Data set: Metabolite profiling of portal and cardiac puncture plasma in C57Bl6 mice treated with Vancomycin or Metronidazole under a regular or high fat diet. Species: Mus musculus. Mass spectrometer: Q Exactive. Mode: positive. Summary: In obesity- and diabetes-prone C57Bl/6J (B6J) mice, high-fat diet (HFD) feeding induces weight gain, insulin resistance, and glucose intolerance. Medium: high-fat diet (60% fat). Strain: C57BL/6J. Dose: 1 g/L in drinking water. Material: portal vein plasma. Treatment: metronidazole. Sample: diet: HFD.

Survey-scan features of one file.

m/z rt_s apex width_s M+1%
574.380 457 6.1e5 4 35
195.122 457 4.5e5 11 10
124.937 457 3.2e5 4 -
151.096 457 2.7e5 10 -
100.111 457 2.2e5 11 -
284.887 457 1.8e5 4 -
183.974 457 1.7e5 4 -
130.122 457 1.7e5 4 -
245.074 458 5.3e5 15 -
262.905 458 4.3e5 3 -
103.130 458 2.5e5 7 -
144.981 458 2.4e5 8 -
239.147 458 1.8e5 11 -
145.169 458 2.4e5 10 -
634.304 458 3.8e5 4 34
162.075 459 2.7e6 3 8
206.039 459 1.9e5 2 -
144.065 459 2.6e5 4 -
396.161 459 2.6e5 2 17
612.319 459 2.1e5 2 -
104.070 459 1.9e5 3 -
443.269 459 4.5e5 3 20
248.890 459 2.5e5 2 -
400.107 459 2.1e5 6 -
401.259 459 1.7e5 3 -
550.384 459 1.9e6 3 33
158.921 459 1.2e6 2 -
180.903 459 1.0e6 2 -
242.924 459 7.5e5 2 -
650.278 459 2.6e5 2 50
590.355 459 2.1e5 2 31
538.384 460 2.0e6 3 28
124.922 460 1.4e6 1 -
572.366 460 3.8e5 3 -
510.352 460 2.8e5 3 -
264.863 460 2.6e5 2 -
628.293 460 2.2e5 2 34
258.897 460 1.6e6 2 3
196.877 460 1.4e6 2 -
480.342 460 2.4e5 3 27
198.875 460 2.1e5 2 -
443.771 460 1.9e5 4 49
106.950 460 6.7e5 5 -
280.837 460 4.5e5 3 -
233.077 460 3.9e5 6 -
122.918 460 1.9e5 2 -
174.895 460 2.3e6 5 -
588.338 460 6.1e5 3 35
342.858 460 3.6e5 3 -
364.797 460 2.7e5 2 -
190.911 461 2.9e6 5 -
576.338 461 7.6e5 3 27
167.153 461 4.4e5 16 -
426.819 461 4.0e5 5 -
453.734 461 3.4e5 4 24
189.051 461 3.4e5 3 -
510.780 461 3.2e5 4 -
214.849 461 6.0e5 4 -
360.830 461 5.1e5 3 -
192.909 461 4.6e5 5 -
176.893 461 3.4e5 3 -
644.268 461 3.2e5 3 -
594.740 461 1.8e5 3 -
442.793 461 1.4e6 4 6
296.811 461 6.4e5 4 -
380.771 461 5.0e5 3 -
464.198 461 3.8e5 2 34
464.733 461 2.2e5 3 -
382.769 461 2.0e5 2 -
358.832 462 1.7e6 4 -
694.673 462 4.1e5 3 -
612.711 462 2.9e5 3 -
298.809 462 2.0e5 3 -
780.631 462 1.7e5 4 -
542.728 462 2.8e6 3 9
252.044 462 9.5e5 5 -
626.687 462 7.2e5 3 11
610.713 462 5.2e5 3 -
794.608 462 2.9e5 2 -
696.671 462 2.5e5 3 -
374.806 462 2.3e6 3 4
526.754 462 1.3e6 3 10
294.841 462 8.6e5 3 -
710.647 462 6.6e5 2 13
690.250 462 5.9e5 4 42
126.920 462 4.3e5 4 -
210.881 462 3.9e5 3 -
79.989 462 3.4e5 5 -
546.724 462 3.6e5 2 -
462.763 462 3.0e5 3 -
796.606 462 2.4e5 3 -
778.633 462 2.1e5 3 -
560.290 463 8.5e5 2 38
120.065 463 2.8e6 1 -
730.243 463 1.8e6 3 34
642.252 463 1.6e6 3 32
726.212 463 4.3e5 3 49
549.372 463 2.8e5 2 -
254.159 463 1.9e5 4 -
586.324 463 4.4e5 3 41
506.357 463 2.3e5 5 -
447.858 464 2.9e5 2 -
798.229 464 2.5e5 3 26
615.779 464 2.1e5 2 -
630.309 464 1.2e6 5 37
714.269 464 5.1e5 4 31
750.210 464 3.6e5 3 35
531.819 464 1.9e5 2 -
86.096 464 1.7e6 4 7
666.252 464 1.2e6 3 40
279.936 464 9.9e5 3 -
363.897 464 9.6e5 2 -
618.252 464 6.3e5 3 34
131.090 464 3.1e5 4 -
345.887 464 2.9e5 3 -
281.935 464 2.6e5 3 -
702.212 464 2.3e5 3 -
431.884 464 2.2e5 2 -
184.072 464 4.2e5 5 -
247.127 464 3.3e5 3 -
365.895 464 2.6e5 2 -
719.335 464 2.6e5 3 38
349.922 464 1.7e5 3 -
263.963 465 4.5e5 3 -
207.205 465 2.7e5 6 -
734.237 465 1.9e5 2 -
352.989 465 1.8e5 3 -
584.306 465 1.2e6 4 38
261.926 465 6.5e5 3 -
347.923 465 4.5e5 3 -
728.227 465 2.5e5 2 -
330.109 465 2.4e5 2 -
329.913 465 2.2e5 2 -
644.268 465 8.9e5 3 30
650.278 465 5.4e5 3 35
225.969 465 3.1e5 2 -
215.138 465 2.0e5 3 -
263.924 465 1.9e5 3 -
566.317 466 1.8e6 3 -
223.971 466 1.6e6 3 -
74.060 466 1.1e6 4 -
245.952 466 4.5e5 3 -
277.103 466 2.2e5 3 -
712.254 466 1.8e5 2 -
180.002 466 2.5e6 3 5
102.054 466 2.2e6 3 -
207.997 466 7.8e5 3 -
548.356 466 2.9e5 2 -
556.276 466 2.6e5 3 -
331.950 466 2.5e5 3 -
130.049 466 1.8e6 2 5
84.044 466 3.1e5 3 -
567.321 466 6.1e5 3 -
628.294 466 5.6e5 3 30
548.308 467 1.3e6 3 27
164.028 467 3.9e5 3 -
532.277 467 2.6e5 3 47
580.275 467 1.9e5 2 -
282.117 467 2.0e5 3 -
144.981 467 1.7e5 3 -
532.334 467 3.3e5 3 33
158.921 467 2.7e5 5 -
150.112 468 5.1e5 3 -
376.205 468 1.8e5 3 -
181.960 468 9.7e5 3 -
130.086 468 5.1e5 4 -
520.304 468 3.5e5 1 -
610.304 468 3.0e5 3 31
242.924 468 1.8e5 4 -
626.277 468 5.3e5 3 32
165.987 468 1.2e6 4 -
502.322 469 2.5e5 4 -
603.282 469 1.7e5 3 -
246.168 469 1.7e6 4 16
508.337 469 6.7e5 4 -
86.096 470 1.1e6 5 -
560.288 470 9.7e5 3 30
88.039 470 6.9e5 4 -
478.325 470 4.3e5 4 -
130.082 470 2.4e5 5 -
661.314 470 1.7e5 1 -
602.279 470 6.9e5 7 -
510.389 470 5.6e5 3 34
150.013 470 6.5e5 5 -
509.340 470 1.9e5 5 -
479.328 470 2.0e5 4 -
124.333 470 1.8e5 3 -
124.082 471 7.2e5 5 -
465.283 471 4.1e5 5 -
777.980 471 2.4e5 3 -
599.435 471 1.7e5 3 -
540.362 471 7.2e5 4 -
765.979 471 2.4e5 4 70
778.481 471 1.9e5 4 -
586.305 472 5.9e5 7 -
541.366 472 2.7e5 3 -
120.101 473 1.5e6 2 -
81.017 473 3.3e5 44 -
116.106 473 2.9e5 3 -
245.148 473 1.8e5 3 -
508.373 473 1.0e6 3 28
90.976 473 4.9e5 6 -
556.276 473 2.3e5 4 -
495.324 473 1.7e6 5 -
134.018 474 9.3e5 1 -
173.200 475 3.7e5 24 -
202.117 475 1.5e6 6 -
100.075 475 1.8e5 20 -
532.277 475 2.1e6 3 26
697.332 475 2.3e5 3 30
72.080 475 1.8e5 21 -
520.277 475 6.4e5 3 25
90.051 475 3.5e5 2 -
516.303 476 1.9e6 3 26
482.321 476 1.8e6 4 27
629.346 476 9.9e5 4 28
504.303 476 5.5e5 3 28
645.320 476 3.5e5 2 26
627.330 476 3.5e5 2 33
562.323 476 3.4e5 5 29
551.066 476 2.4e5 3 -
653.346 476 2.0e5 5 46
120.101 476 8.9e5 1 -
214.084 476 2.1e5 2 -
84.911 476 1.7e5 5 -
165.966 477 1.8e6 3 -
313.033 477 8.9e5 4 -
329.007 477 8.3e5 3 9
522.353 477 4.3e5 5 -
492.306 477 2.9e5 4 26
483.079 477 2.3e5 3 -
372.049 477 1.2e6 3 10
261.020 477 8.1e5 3 8
348.068 477 6.8e5 6 11
546.350 477 4.0e5 5 34
689.160 477 2.9e5 3 34
344.981 477 2.9e5 3 5
388.023 477 2.8e5 3 -
758.562 477 2.7e5 6 51
646.119 477 2.6e5 3 34
276.994 477 2.4e5 3 -
662.093 477 2.2e5 2 21
594.107 477 2.2e5 2 22
356.075 477 2.7e6 4 11
520.313 477 1.0e6 3 30
467.105 477 5.9e5 3 15
131.081 477 3.5e5 3 -
535.092 477 3.3e5 3 16
91.051 477 3.0e5 4 -
167.964 477 3.0e5 3 -
142.947 477 1.7e5 9 -
615.367 477 5.6e5 4 33
578.133 477 4.7e5 3 17
245.047 478 1.6e6 3 7
786.593 478 2.7e5 6 51
504.339 478 2.2e6 3 26
120.101 478 1.4e6 2 6
424.062 478 1.9e5 3 -
131.117 478 8.6e5 1 -
490.287 479 1.5e6 3 23
512.332 479 8.6e5 3 25
506.261 479 8.3e5 3 25
156.016 479 6.1e5 3 3
534.313 479 5.5e5 3 30
550.287 479 3.7e5 4 30
601.316 479 2.9e5 3 34
474.288 479 2.6e5 10 55
118.060 479 8.4e5 3 5
140.042 479 2.7e5 3 -
132.065 480 1.9e6 1 -
131.117 480 1.3e6 1 5
355.279 480 7.8e5 3 23
487.295 480 3.5e5 5 53
304.173 480 3.3e5 5 15
133.060 481 1.4e6 1 -
75.099 481 6.0e5 1 -
90.976 481 3.2e5 6 -
106.086 481 3.0e5 3 -
75.099 481 5.9e5 2 -
114.091 482 6.5e5 5 8
176.028 482 1.9e5 3 -
254.134 482 2.5e5 2 -
143.153 482 5.7e5 21 -
143.117 483 9.6e5 4 6
134.044 483 6.2e5 3 7
126.091 483 6.2e5 4 7
429.243 483 2.1e5 4 24
171.016 483 1.9e6 1 -
552.808 483 2.2e5 3 61
116.033 483 4.0e5 2 -
334.257 483 3.9e5 4 20
208.971 483 3.6e5 2 -
331.057 483 2.8e5 2 -
170.020 483 2.1e5 3 -
100.111 483 2.1e5 20 -
541.817 483 1.9e5 3 21
130.086 483 2.4e6 1 -
177.024 484 1.7e6 3 4
192.998 484 1.1e6 2 -
154.047 484 4.7e5 3 -
120.002 485 7.8e5 4 -
354.137 485 2.2e5 3 -
391.120 485 1.8e5 3 -
87.055 485 1.1e6 4 -
138.015 485 2.4e5 3 -
88.039 485 2.1e5 5 -
156.039 485 1.8e5 3 -
116.033 485 5.9e5 3 -
525.371 485 2.0e5 4 -
421.038 485 8.7e5 3 16
233.075 485 6.2e5 10 -
478.060 485 6.0e5 3 21
152.067 485 4.6e5 3 5
259.091 485 2.6e5 3 9
500.041 485 2.0e5 3 -
135.976 485 1.8e5 5 -
84.080 486 2.6e5 2 -
90.054 486 2.6e6 2 -
131.089 486 9.8e5 3 5
175.081 486 8.7e5 3 5
427.300 486 2.7e5 5 23
383.962 486 4.6e5 5 -
144.981 486 2.7e5 21 -
526.384 486 2.0e5 3 36
344.011 486 1.2e6 6 10
389.970 486 3.2e5 6 -
443.269 486 2.0e5 4 31
271.031 486 1.8e5 3 -
367.988 487 1.9e6 6 12
169.057 487 1.3e6 1 -
76.075 487 1.7e6 1 -
167.012 487 1.9e5 12 -
302.017 487 7.7e5 6 -
345.136 487 7.3e5 4 14
182.984 488 5.0e5 9 6
496.301 488 5.0e5 10 51
348.011 488 3.3e5 6 -
391.064 488 1.8e5 6 -
141.958 488 2.4e5 15 -
173.077 489 2.8e5 12 -
151.143 489 2.0e6 3 6
146.979 489 1.8e5 19 -
509.309 490 2.3e5 4 -
131.052 490 2.4e6 1 -
70.065 490 1.2e6 1 -
247.165 490 9.3e5 11 20
127.049 491 6.1e5 3 -
514.057 491 2.8e5 3 -
492.075 491 1.2e6 4 19
171.075 491 8.0e5 4 7
272.206 491 2.2e5 4 -
207.013 491 1.1e6 6 7
203.113 491 3.1e5 3 -
222.987 491 2.8e5 4 -
102.054 491 2.5e5 5 -
84.044 491 2.9e6 3 -
101.070 491 1.8e6 4 3
488.164 491 8.2e5 4 31
168.005 491 5.7e5 5 -
302.157 491 3.3e5 3 -
638.142 491 3.0e5 3 35
526.120 491 2.6e5 4 -
126.054 491 2.3e5 22 -
148.073 492 1.8e6 3 -
219.096 492 1.2e6 4 12
241.078 492 2.3e5 3 -
186.028 492 2.2e5 3 -
293.143 492 1.8e5 2 -
116.064 492 1.2e6 5 -
337.107 492 4.0e5 5 -
167.021 492 1.8e6 5 -
315.125 492 1.1e6 5 13
244.585 492 7.2e5 4 29
290.157 493 1.2e6 4 24
171.061 493 4.4e5 4 -
187.035 493 1.8e5 1 -
170.055 493 4.1e5 5 -
118.076 493 5.8e5 4 -
203.138 493 8.1e5 3 10
153.034 493 3.5e5 4 -
160.006 493 1.8e5 2 -
191.039 494 2.5e6 6 7
461.069 494 4.5e5 4 -
269.693 494 2.6e5 1 -
527.139 494 3.0e5 2 -
375.062 494 2.2e5 3 -
290.132 494 1.8e5 2 -
231.132 494 6.8e5 3 -
157.096 494 2.4e5 3 -
333.120 494 1.8e5 5 -
359.089 494 4.7e5 5 -
126.054 494 1.9e5 2 -
240.100 495 4.7e5 4 -
124.086 495 1.8e5 8 -
176.007 495 4.3e5 3 -
275.096 495 2.6e5 1 -
217.128 495 5.4e5 3 -
297.077 495 2.9e5 2 -
512.331 495 2.3e5 3 -
114.066 495 2.1e5 4 -
